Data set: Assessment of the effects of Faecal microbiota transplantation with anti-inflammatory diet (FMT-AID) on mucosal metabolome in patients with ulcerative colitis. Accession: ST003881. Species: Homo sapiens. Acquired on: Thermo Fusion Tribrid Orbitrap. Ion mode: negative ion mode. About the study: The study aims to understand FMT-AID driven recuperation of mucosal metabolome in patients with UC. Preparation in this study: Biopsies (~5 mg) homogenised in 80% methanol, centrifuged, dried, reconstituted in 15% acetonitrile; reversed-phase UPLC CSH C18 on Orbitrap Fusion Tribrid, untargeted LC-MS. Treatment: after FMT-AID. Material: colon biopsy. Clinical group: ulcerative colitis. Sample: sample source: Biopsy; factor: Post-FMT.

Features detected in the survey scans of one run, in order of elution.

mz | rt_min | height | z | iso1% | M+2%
491.1949 | 2.33 | 6.4e4 | - | - | -
213.0101 | 2.33 | 6.0e4 | - | - | -
474.0930 | 2.33 | 5.7e4 | - | - | -
423.0958 | 2.33 | 4.6e4 | - | - | -
326.9819 | 2.33 | 4.2e4 | - | - | -
280.0142 | 2.33 | 3.7e4 | - | - | -
264.9816 | 2.33 | 3.2e4 | - | - | -
428.0875 | 2.33 | 3.2e4 | - | - | -
260.0459 | 2.33 | 3.0e4 | - | - | -
319.0367 | 2.33 | 3.0e4 | - | - | -
293.0085 | 2.33 | 3.0e4 | - | - | -
238.9132 | 2.33 | 2.9e4 | - | - | -
508.1850 | 2.33 | 2.7e4 | - | - | -
344.0062 | 2.33 | 2.6e4 | - | - | -
248.9223 | 2.33 | 2.2e4 | - | - | -
377.0902 | 2.33 | 2.1e4 | - | - | -
491.0834 | 2.33 | 2.1e4 | - | - | -
353.0795 | 2.33 | 2.0e4 | - | - | -
305.0212 | 2.33 | 1.8e4 | - | - | -
404.1104 | 2.33 | 1.8e4 | - | - | -
124.0074 | 2.33 | 1.7e4 | - | - | -
476.1110 | 2.33 | 1.7e4 | - | - | -
319.0207 | 2.33 | 1.6e4 | - | - | -
161.0092 | 2.33 | 1.5e4 | - | - | -
343.9630 | 2.33 | 1.5e4 | - | - | -
343.9723 | 2.33 | 1.5e4 | - | - | -
273.0153 | 2.33 | 1.4e4 | - | - | -
283.9753 | 2.33 | 1.4e4 | - | - | -
181.9177 | 2.33 | 1.3e4 | - | - | -
386.0254 | 2.33 | 1.2e4 | - | - | -
166.9987 | 2.36 | 2.6e5 | 1 | 6 | -
189.0407 | 2.36 | 2.1e5 | 1 | 7 | -
159.9392 | 2.36 | 1.4e5 | - | - | -
88.0404 | 2.36 | 1.2e5 | - | - | -
251.9768 | 2.36 | 7.4e4 | - | - | -
198.0386 | 2.36 | 7.1e4 | - | - | -
103.9202 | 2.36 | 5.5e4 | - | - | -
157.0143 | 2.36 | 5.0e4 | - | - | -
389.0038 | 2.36 | 4.7e4 | - | - | -
169.0144 | 2.36 | 4.0e4 | - | - | -
215.0288 | 2.36 | 3.9e4 | - | - | -
338.0064 | 2.36 | 3.6e4 | - | - | -
342.9981 | 2.36 | 3.0e4 | - | - | -
265.9894 | 2.36 | 2.7e4 | - | - | -
102.0196 | 2.36 | 2.2e4 | - | - | -
198.0749 | 2.36 | 2.1e4 | - | - | -
285.0317 | 2.36 | 2.1e4 | - | - | -
456.9913 | 2.36 | 2.0e4 | - | - | -
414.9288 | 2.36 | 2.0e4 | - | - | -
290.9296 | 2.36 | 1.8e4 | - | - | -
325.0334 | 2.36 | 1.7e4 | - | - | -
162.9398 | 2.36 | 1.6e4 | - | - | -
104.9281 | 2.36 | 1.5e4 | - | - | -
319.0003 | 2.36 | 1.4e4 | - | - | -
188.0098 | 2.36 | 1.4e4 | - | - | -
184.8900 | 2.36 | 1.3e4 | - | - | -
112.0405 | 2.36 | 1.2e4 | - | - | -
84.0090 | 2.36 | 1.2e4 | - | - | -
402.0120 | 2.36 | 1.1e4 | - | - | -
129.9758 | 2.38 | 1.9e5 | - | - | -
152.9864 | 2.38 | 1.7e5 | - | - | -
326.9727 | 2.38 | 5.4e4 | - | - | -
175.9688 | 2.38 | 2.2e4 | - | - | -
360.0635 | 2.38 | 2.1e4 | - | - | -
128.0718 | 2.38 | 1.9e4 | - | - | -
174.0021 | 2.38 | 1.8e4 | - | - | -
145.0143 | 2.38 | 1.6e4 | - | - | -
112.0041 | 2.38 | 1.5e4 | - | - | -
115.0209 | 2.38 | 1.4e4 | - | - | -
363.9312 | 2.38 | 1.2e4 | - | - | -
129.0557 | 2.41 | 1.3e5 | - | - | -
161.9357 | 2.41 | 6.2e4 | - | - | -
158.9411 | 2.41 | 2.7e4 | - | - | -
104.0209 | 2.41 | 1.9e4 | - | - | -
229.9766 | 2.41 | 1.9e4 | - | - | -
346.0062 | 2.41 | 1.8e4 | - | - | -
292.9267 | 2.41 | 1.8e4 | - | - | -
438.9863 | 2.41 | 1.7e4 | - | - | -
437.9439 | 2.41 | 1.7e4 | - | - | -
336.0611 | 2.41 | 1.7e4 | - | - | -
148.9702 | 2.41 | 1.6e4 | - | - | -
212.9809 | 2.41 | 1.4e4 | - | - | -
199.9815 | 2.44 | 9.2e4 | - | - | -
171.9470 | 2.44 | 5.7e4 | - | - | -
576.1069 | 2.44 | 2.6e4 | - | - | -
250.9791 | 2.44 | 2.1e4 | - | - | -
280.9898 | 2.44 | 1.8e4 | - | - | -
212.9737 | 2.44 | 1.7e4 | - | - | -
259.9342 | 2.44 | 1.7e4 | - | - | -
174.0773 | 2.44 | 1.6e4 | - | - | -
234.9629 | 2.44 | 1.5e4 | - | - | -
257.0072 | 2.44 | 1.3e4 | - | - | -
137.8919 | 2.44 | 1.3e4 | - | - | -
209.0670 | 2.44 | 1.2e4 | - | - | -
195.8111 | 2.47 | 2.3e5 | - | - | -
199.8052 | 2.47 | 1.5e5 | - | - | -
204.9426 | 2.47 | 5.8e4 | - | - | -
224.8272 | 2.47 | 5.7e4 | - | - | -
222.8301 | 2.47 | 5.5e4 | - | - | -
187.8612 | 2.47 | 5.3e4 | - | - | -
214.8802 | 2.47 | 3.3e4 | - | - | -
203.9463 | 2.47 | 3.0e4 | - | - | -
357.9250 | 2.47 | 3.0e4 | - | - | -
172.9624 | 2.47 | 2.9e4 | - | - | -
214.9291 | 2.47 | 2.8e4 | - | - | -
256.8938 | 2.47 | 2.2e4 | - | - | -
201.8022 | 2.47 | 2.0e4 | - | - | -
274.9739 | 2.47 | 1.8e4 | - | - | -
242.8878 | 2.47 | 1.8e4 | - | - | -
290.9407 | 2.47 | 1.8e4 | - | - | -
232.8591 | 2.47 | 1.6e4 | - | - | -
226.8243 | 2.47 | 1.5e4 | - | - | -
244.9621 | 2.47 | 1.5e4 | - | - | -
241.8996 | 2.47 | 1.3e4 | - | - | -
182.9912 | 2.50 | 1.4e5 | - | - | -
252.9167 | 2.50 | 9.6e4 | - | - | -
243.8998 | 2.50 | 5.9e4 | - | - | -
224.9217 | 2.50 | 4.8e4 | - | - | -
245.8952 | 2.50 | 2.4e4 | - | - | -
234.9534 | 2.50 | 1.9e4 | - | - | -
226.9095 | 2.50 | 1.9e4 | - | - | -
282.8418 | 2.50 | 1.7e4 | - | - | -
258.8194 | 2.50 | 1.5e4 | - | - | -
226.9278 | 2.50 | 1.2e4 | - | - | -
257.8196 | 2.53 | 2.4e5 | - | - | -
255.8226 | 2.53 | 2.4e5 | - | - | -
259.8166 | 2.53 | 7.3e4 | - | - | -
207.9190 | 2.53 | 3.9e4 | - | - | -
275.8457 | 2.53 | 3.3e4 | - | - | -
277.8428 | 2.53 | 2.8e4 | - | - | -
229.8821 | 2.53 | 2.1e4 | - | - | -
216.8806 | 2.53 | 2.1e4 | - | - | -
233.9033 | 2.53 | 2.0e4 | - | - | -
209.9193 | 2.53 | 1.9e4 | - | - | -
299.8296 | 2.53 | 1.5e4 | - | - | -
213.8889 | 2.53 | 1.2e4 | - | - | -
256.8225 | 2.53 | 1.2e4 | - | - | -
536.0703 | 2.53 | 1.1e4 | - | - | -
554.1247 | 2.56 | 1.5e5 | 1 | 19 | -
263.8528 | 2.56 | 3.7e4 | - | - | -
305.9323 | 2.56 | 3.4e4 | - | - | -
221.8520 | 2.56 | 2.9e4 | - | - | -
277.9372 | 2.56 | 2.6e4 | - | - | -
292.9094 | 2.56 | 2.0e4 | - | - | -
301.0120 | 2.56 | 1.7e4 | - | - | -
102.9334 | 2.56 | 1.7e4 | - | - | -
327.0106 | 2.56 | 1.7e4 | - | - | -
345.0113 | 2.56 | 1.5e4 | - | - | -
301.8269 | 2.56 | 1.4e4 | - | - | -
187.8726 | 2.56 | 1.4e4 | - | - | -
302.8994 | 2.56 | 1.4e4 | - | - | -
335.8573 | 2.56 | 1.3e4 | - | - | -
253.8272 | 2.56 | 1.3e4 | - | - | -
223.8491 | 2.59 | 2.7e4 | - | - | -
421.9466 | 2.59 | 1.7e4 | - | - | -
261.8514 | 2.62 | 8.4e4 | - | - | -
116.9301 | 2.62 | 7.0e4 | - | - | -
241.8923 | 2.62 | 7.0e4 | - | - | -
174.0231 | 2.62 | 3.1e4 | - | - | -
205.9329 | 2.62 | 3.0e4 | - | - | -
142.9250 | 2.62 | 2.5e4 | - | - | -
284.0216 | 2.62 | 2.0e4 | - | - | -
209.9356 | 2.62 | 1.3e4 | - | - | -
297.9010 | 2.62 | 1.2e4 | - | - | -
391.0169 | 2.65 | 4.9e4 | - | - | -
242.0108 | 2.65 | 3.1e4 | - | - | -
121.9046 | 2.65 | 2.6e4 | - | - | -
162.0422 | 2.65 | 2.4e4 | - | - | -
422.9550 | 2.65 | 1.9e4 | - | - | -
420.9971 | 2.65 | 1.6e4 | - | - | -
327.9143 | 2.65 | 1.5e4 | - | - | -
231.8807 | 2.65 | 1.4e4 | - | - | -
195.9039 | 2.65 | 1.3e4 | - | - | -
418.0977 | 2.65 | 1.2e4 | - | - | -
383.1153 | 2.67 | 2.0e5 | 1 | 13 | -
163.8974 | 2.67 | 1.0e5 | - | - | -
165.8944 | 2.67 | 3.3e4 | - | - | -
264.1376 | 2.67 | 2.8e4 | - | - | -
179.9095 | 2.67 | 2.5e4 | - | - | -
155.0099 | 2.67 | 2.1e4 | - | - | -
451.1029 | 2.67 | 2.0e4 | - | - | -
309.1098 | 2.67 | 1.5e4 | - | - | -
291.8840 | 2.67 | 1.4e4 | - | - | -
169.8336 | 2.67 | 1.1e4 | - | - | -
243.9321 | 2.70 | 2.1e4 | - | - | -
262.8517 | 2.70 | 1.2e4 | - | - | -
119.9075 | 2.73 | 9.1e4 | - | - | -
88.9880 | 2.73 | 5.2e4 | - | - | -
194.9244 | 2.73 | 3.4e4 | - | - | -
213.8801 | 2.73 | 1.8e4 | - | - | -
136.8631 | 2.73 | 1.6e4 | - | - | -
172.0616 | 2.73 | 1.2e4 | - | - | -
164.9570 | 2.76 | 1.1e5 | - | - | -
143.9328 | 2.76 | 7.1e4 | - | - | -
142.9364 | 2.76 | 2.0e4 | - | - | -
330.1315 | 2.76 | 1.9e4 | - | - | -
187.8736 | 2.76 | 1.9e4 | - | - | -
130.9365 | 2.76 | 1.8e4 | - | - | -
235.9445 | 2.76 | 1.6e4 | - | - | -
157.8724 | 2.76 | 1.5e4 | - | - | -
197.0318 | 2.79 | 1.5e5 | - | - | -
159.0107 | 2.79 | 3.2e4 | - | - | -
233.9471 | 2.79 | 2.7e4 | - | - | -
162.9338 | 2.79 | 1.9e4 | - | - | -
256.8225 | 2.79 | 1.2e4 | - | - | -
133.0506 | 2.79 | 1.1e4 | - | - | -
412.9989 | 2.82 | 1.5e4 | - | - | -
161.9257 | 2.82 | 1.4e4 | - | - | -
614.1443 | 2.85 | 2.3e4 | - | - | -
317.8310 | 2.85 | 2.1e4 | - | - | -
235.0398 | 2.85 | 1.5e4 | - | - | -
193.0355 | 2.85 | 1.1e4 | - | - | -
171.0275 | 2.88 | 1.1e5 | - | - | -
227.9051 | 2.88 | 2.1e4 | - | - | -
160.9987 | 2.88 | 2.0e4 | - | - | -
177.9032 | 2.88 | 1.7e4 | - | - | -
297.9456 | 2.88 | 1.3e4 | - | - | -
185.9626 | 2.91 | 8.4e4 | - | - | -
160.8421 | 2.91 | 4.8e4 | - | - | -
67.9051 | 2.91 | 4.2e4 | - | - | -
247.9628 | 2.91 | 4.2e4 | - | - | -
306.0772 | 2.91 | 2.0e4 | - | - | -
67.9057 | 2.91 | 1.8e4 | - | - | -
229.9021 | 2.91 | 1.7e4 | - | - | -
285.0734 | 2.91 | 1.7e4 | - | - | -
188.0178 | 2.91 | 1.6e4 | - | - | -
187.8735 | 2.91 | 1.6e4 | - | - | -
732.0456 | 2.91 | 1.5e4 | - | - | -
325.0659 | 2.91 | 1.3e4 | - | - | -
402.0118 | 2.91 | 1.2e4 | - | - | -
147.0662 | 2.93 | 8.6e4 | - | - | -
664.0580 | 2.93 | 6.4e4 | 1 | 38 | -
655.1105 | 2.93 | 5.5e4 | 1 | 19 | -
194.9059 | 2.93 | 3.3e4 | - | - | -
709.1127 | 2.93 | 2.2e4 | - | - | -
291.8750 | 2.93 | 1.7e4 | - | - | -
338.0672 | 2.93 | 1.5e4 | - | - | -
232.9983 | 2.93 | 1.5e4 | - | - | -
202.9651 | 2.93 | 1.4e4 | - | - | -
112.0404 | 2.93 | 1.2e4 | - | - | -
236.8867 | 2.93 | 1.1e4 | - | - | -
215.0540 | 2.93 | 1.1e4 | - | - | -
633.1283 | 2.96 | 2.5e5 | 1 | 22 | -
404.1796 | 2.96 | 1.8e5 | 1 | 18 | -
161.0455 | 2.96 | 9.9e4 | - | - | -
303.0840 | 2.96 | 5.8e4 | - | - | -
234.0809 | 2.96 | 2.8e4 | - | - | -
711.0721 | 2.96 | 2.0e4 | - | - | -
112.0153 | 2.96 | 1.8e4 | - | - | -
157.8722 | 2.96 | 1.8e4 | - | - | -
194.9276 | 2.96 | 1.7e4 | - | - | -
91.0052 | 2.96 | 1.5e4 | - | - | -
677.0922 | 2.96 | 1.4e4 | - | - | -
340.9937 | 2.96 | 1.4e4 | - | - | -
327.8599 | 2.96 | 1.2e4 | - | - | -
146.9234 | 2.99 | 4.3e4 | - | - | -
315.8338 | 2.99 | 3.2e4 | - | - | -
257.0784 | 2.99 | 2.2e4 | - | - | -
472.1671 | 2.99 | 1.9e4 | - | - | -
85.9464 | 2.99 | 1.4e4 | - | - | -
260.0263 | 2.99 | 1.1e4 | - | - | -
251.8225 | 3.02 | 1.2e4 | - | - | -
125.0356 | 3.05 | 3.9e4 | - | - | -
339.9929 | 3.05 | 3.6e4 | - | - | -
635.1222 | 3.05 | 1.8e4 | - | - | -
276.0212 | 3.05 | 1.5e4 | - | - | -
124.8946 | 3.05 | 1.2e4 | - | - | -
461.9770 | 3.05 | 1.2e4 | - | - | -
151.0401 | 3.05 | 1.2e4 | - | - | -
100.9260 | 3.05 | 1.1e4 | - | - | -
98.9559 | 3.08 | 5.7e4 | - | - | -
163.9414 | 3.08 | 5.4e4 | - | - | -
178.8720 | 3.08 | 1.6e4 | - | - | -
84.0090 | 3.08 | 1.4e4 | - | - | -
143.9140 | 3.08 | 1.3e4 | - | - | -
292.9093 | 3.08 | 1.1e4 | - | - | -
157.0119 | 3.11 | 5.5e4 | - | - | -
236.8782 | 3.11 | 3.1e4 | - | - | -
216.9096 | 3.11 | 2.9e4 | - | - | -
424.8190 | 3.11 | 2.2e4 | - | - | -
311.8340 | 3.11 | 2.0e4 | - | - | -
187.9039 | 3.11 | 1.8e4 | - | - | -
102.9335 | 3.11 | 1.5e4 | - | - | -
199.8813 | 3.11 | 1.5e4 | - | - | -
156.9158 | 3.11 | 1.2e4 | - | - | -
275.0179 | 3.14 | 2.2e5 | - | - | -
352.8544 | 3.14 | 6.3e4 | - | - | -
307.8911 | 3.14 | 5.2e4 | - | - | -
157.8722 | 3.14 | 2.9e4 | - | - | -
246.8868 | 3.14 | 2.5e4 | - | - | -
158.8931 | 3.14 | 1.8e4 | - | - | -
375.8442 | 3.14 | 1.7e4 | - | - | -
301.8349 | 3.14 | 1.6e4 | - | - | -
180.0303 | 3.14 | 1.2e4 | - | - | -
244.8583 | 3.14 | 1.1e4 | - | - | -
190.8885 | 3.17 | 2.5e4 | - | - | -
232.9322 | 3.17 | 1.7e4 | - | - | -
178.9490 | 3.17 | 1.5e4 | - | - | -
297.9010 | 3.17 | 1.3e4 | - | - | -
219.0777 | 3.19 | 1.1e5 | - | - | -
123.9464 | 3.19 | 4.6e4 | - | - | -
296.9999 | 3.19 | 3.1e4 | - | - | -
237.9079 | 3.19 | 2.0e4 | - | - | -
169.8336 | 3.19 | 1.7e4 | - | - | -
287.0655 | 3.19 | 1.6e4 | - | - | -
262.9122 | 3.19 | 1.5e4 | - | - | -
159.8601 | 3.19 | 1.3e4 | - | - | -
241.8999 | 3.19 | 1.2e4 | - | - | -
105.0193 | 3.22 | 1.1e5 | - | - | -
98.0247 | 3.22 | 3.9e4 | - | - | -
134.8648 | 3.22 | 3.7e4 | - | - | -
203.9366 | 3.22 | 2.5e4 | - | - | -
289.9632 | 3.22 | 1.9e4 | - | - | -
292.1408 | 3.22 | 1.4e4 | - | - | -
231.8540 | 3.22 | 1.2e4 | - | - | -
125.8732 | 3.25 | 4.5e4 | - | - | -
198.9365 | 3.25 | 4.3e4 | - | - | -
223.9725 | 3.25 | 3.4e4 | - | - | -
260.9167 | 3.25 | 3.4e4 | - | - | -
157.8630 | 3.25 | 2.4e4 | - | - | -
255.9570 | 3.25 | 1.9e4 | - | - | -
137.8990 | 3.25 | 1.7e4 | - | - | -
439.8894 | 3.25 | 1.7e4 | - | - | -
100.0040 | 3.25 | 1.6e4 | - | - | -
218.0672 | 3.25 | 1.3e4 | - | - | -
177.8449 | 3.25 | 1.2e4 | - | - | -
285.9091 | 3.28 | 2.2e5 | - | - | -
299.9920 | 3.28 | 1.8e5 | 1 | 7 | -
241.8829 | 3.28 | 1.4e5 | - | - | -
221.9754 | 3.28 | 1.2e5 | - | - | -
164.9476 | 3.28 | 1.2e5 | - | - | -
197.9025 | 3.28 | 1.0e5 | - | - | -
293.9292 | 3.28 | 9.1e4 | - | - | -
295.9261 | 3.28 | 8.0e4 | - | - | -
238.8750 | 3.28 | 6.6e4 | - | - | -
233.0125 | 3.28 | 5.6e4 | - | - | -
216.0098 | 3.28 | 5.0e4 | - | - | -
178.8805 | 3.28 | 4.5e4 | - | - | -
316.9355 | 3.28 | 4.3e4 | - | - | -
309.8706 | 3.28 | 4.1e4 | - | - | -
145.9236 | 3.28 | 3.8e4 | - | - | -
244.9819 | 3.28 | 3.6e4 | - | - | -
236.9268 | 3.28 | 2.7e4 | - | - | -
301.9594 | 3.28 | 2.6e4 | - | - | -
297.9233 | 3.28 | 2.5e4 | - | - | -
299.9196 | 3.28 | 2.5e4 | - | - | -
189.8709 | 3.28 | 2.2e4 | - | - | -
248.9040 | 3.28 | 2.0e4 | - | - | -
220.9089 | 3.28 | 1.9e4 | - | - | -
262.0154 | 3.28 | 1.9e4 | - | - | -
98.9490 | 3.28 | 1.9e4 | - | - | -
167.8367 | 3.28 | 1.7e4 | - | - | -
331.9300 | 3.28 | 1.6e4 | - | - | -
230.0090 | 3.28 | 1.5e4 | - | - | -
316.9821 | 3.28 | 1.5e4 | - | - | -
232.9353 | 3.28 | 1.4e4 | - | - | -
252.9039 | 3.28 | 1.2e4 | - | - | -
180.9125 | 3.28 | 1.2e4 | - | - | -
280.9586 | 3.31 | 1.8e5 | 1 | 6 | 31
146.9386 | 3.31 | 1.6e5 | - | - | -
217.8657 | 3.31 | 1.5e5 | - | - | -
186.9295 | 3.31 | 7.8e4 | - | - | -
360.9715 | 3.31 | 6.8e4 | - | - | -
258.9164 | 3.31 | 6.7e4 | - | - | -
180.8997 | 3.31 | 4.6e4 | - | - | -
104.9539 | 3.31 | 4.1e4 | - | - | -
206.9728 | 3.31 | 3.2e4 | - | - | -
199.8996 | 3.31 | 3.0e4 | - | - | -
113.9890 | 3.31 | 2.7e4 | - | - | -
261.9464 | 3.31 | 2.7e4 | - | - | -
318.9325 | 3.31 | 2.6e4 | - | - | -
274.9931 | 3.31 | 2.5e4 | - | - | -
359.8533 | 3.31 | 2.3e4 | - | - | -
219.8629 | 3.31 | 2.2e4 | - | - | -
303.9650 | 3.31 | 1.8e4 | - | - | -
92.9280 | 3.31 | 1.6e4 | - | - | -
112.9873 | 3.31 | 1.4e4 | - | - | -
204.9669 | 3.31 | 1.3e4 | - | - | -
213.8734 | 3.31 | 1.3e4 | - | - | -
215.8687 | 3.34 | 2.3e5 | - | - | -
227.8946 | 3.34 | 7.6e4 | - | - | -
178.9778 | 3.34 | 4.1e4 | - | - | -
187.8738 | 3.34 | 3.5e4 | - | - | -
232.9448 | 3.34 | 2.7e4 | - | - | -
180.8787 | 3.34 | 2.2e4 | - | - | -
291.8840 | 3.34 | 1.1e4 | - | - | -
132.8678 | 3.37 | 6.5e4 | - | - | -
127.0149 | 3.37 | 6.4e4 | - | - | -
353.8967 | 3.37 | 5.7e4 | - | - | -
115.0401 | 3.37 | 5.6e4 | - | - | -
162.8391 | 3.37 | 4.6e4 | - | - | -
210.8801 | 3.37 | 4.2e4 | - | - | -
391.9013 | 3.37 | 3.5e4 | - | - | -
226.9183 | 3.37 | 3.1e4 | - | - | -
257.9141 | 3.37 | 3.0e4 | - | - | -
208.9348 | 3.37 | 2.5e4 | - | - | -
263.0446 | 3.37 | 2.0e4 | - | - | -
170.8709 | 3.37 | 1.7e4 | - | - | -
202.8483 | 3.37 | 1.6e4 | - | - | -
222.8116 | 3.37 | 1.6e4 | - | - | -
